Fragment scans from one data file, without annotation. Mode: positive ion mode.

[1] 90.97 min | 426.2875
134.9885[6] 159.0236[15] 183.1116[5] 225.1093[6] 263.2560[4] 282.6961[12] 321.0851[7] 355.2462[16] 357.1395[7] 360.0442[16] 370.0305[8] 377.1392[17] 378.2691[7] 380.2920[6] 395.4125[11] 408.2706[100] 409.1144[23]

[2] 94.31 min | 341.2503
168.8808[6] 211.0467[6] 247.2009[8] 295.2174[4] 305.1708[5] 323.2290[100]

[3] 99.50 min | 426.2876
173.0377[11] 186.9306[10] 192.9574[6] 196.9884[15] 219.0343[24] 243.2705[6] 245.2365[8] 339.3181[7] 349.0201[8] 370.8714[5] 385.4187[9] 394.1869[19] 395.1258[18] 408.2640[100] 409.2761[5]

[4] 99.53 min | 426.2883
171.1088[6] 172.8755[7] 203.2491[5] 206.9208[5] 227.1715[26] 236.9936[6] 253.3116[8] 265.2880[13] 311.3102[5] 337.3571[6] 339.1962[9] 341.1448[4] 359.0852[17] 377.0141[12] 385.4056[16] 390.8474[15] 394.2439[21] 395.3824[24] 407.1017[7] 408.2719[100] 409.3992[24] 416.7762[18]

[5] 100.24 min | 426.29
145.0829[4] 151.0671[13] 174.9161[5] 203.9709[5] 207.1394[20] 239.9587[6] 254.7548[9] 257.1695[4] 309.1424[5] 317.1862[9] 332.2941[7] 336.8441[4] 342.3813[4] 350.2513[9] 355.3886[6] 357.3254[10] 366.1337[12] 377.0777[9] 384.7866[7] 390.2042[7] 391.0432[5] 398.4042[5] 407.3109[27] 408.2647[100] 409.0523[13]

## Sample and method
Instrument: LTQ-FT
